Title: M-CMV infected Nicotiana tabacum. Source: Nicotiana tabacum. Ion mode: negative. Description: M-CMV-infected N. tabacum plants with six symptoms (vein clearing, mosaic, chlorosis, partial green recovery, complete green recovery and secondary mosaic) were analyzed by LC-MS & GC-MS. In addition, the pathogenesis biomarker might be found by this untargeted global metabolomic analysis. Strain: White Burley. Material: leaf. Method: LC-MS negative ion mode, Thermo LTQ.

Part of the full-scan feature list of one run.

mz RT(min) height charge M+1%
456.6 6.34 7.3e2 - -
111.1 6.35 2.9e3 - -
424.7 6.35 7.8e2 - -
404.0 6.35 7.2e2 - -
130.1 6.36 2.9e3 - -
282.6 6.36 8.4e2 - -
272.4 6.36 1.4e3 - -
258.8 6.36 9.8e2 - -
230.0 6.36 7.9e2 - -
266.9 6.37 1.4e3 - -
206.2 6.37 8.7e2 - -
217.0 6.37 8.7e2 - -
429.9 6.38 7.5e2 - -
206.9 6.40 1.4e3 - -
346.7 6.40 8.3e2 - -
146.0 6.40 5.7e3 - -
82.2 6.40 9.7e2 - -
238.9 6.41 1.1e3 - -
344.6 6.42 7.9e2 - -
236.2 6.43 1.2e3 - -
212.1 6.43 9.6e2 - -
258.3 6.43 9.5e2 - -
441.0 6.43 7.8e2 - -
110.1 6.43 7.6e2 - -
128.0 6.44 3.8e3 - -
142.1 6.44 1.6e3 - -
272.3 6.44 8.2e2 - -
176.0 6.44 1.2e3 - -
264.2 6.45 9.3e2 - -
314.4 6.45 7.5e2 - -
226.0 6.46 7.9e2 - -
389.9 6.46 7.4e2 - -
399.8 6.46 7.3e2 - -
222.2 6.47 1.3e3 - -
244.8 6.47 1.0e3 - -
236.6 6.49 2.1e3 - -
250.3 6.49 1.8e3 - -
328.1 6.49 7.9e2 - -
208.0 6.50 7.6e2 - -
111.1 6.51 2.6e3 - -
192.9 6.51 1.8e3 - -
236.8 6.51 1.5e3 - -
246.9 6.54 8.3e2 - -
156.1 6.55 1.8e3 - -
192.1 6.55 1.2e3 - -
140.0 6.58 9.9e2 - -
254.4 6.58 3.0e3 - -
178.3 6.61 2.1e3 - -
82.4 6.63 1.1e3 - -
88.2 6.68 4.5e3 - -
236.7 6.73 1.7e3 - -
222.1 6.86 1.5e3 - -
178.2 6.94 1.1e3 - -
253.1 6.94 8.7e2 - -
96.2 6.99 1.8e3 - -
278.6 7.08 8.2e2 - -
178.3 7.18 1.7e3 - -
222.0 7.24 1.3e3 - -
96.2 7.26 1.8e3 - -
178.2 7.38 1.7e3 - -
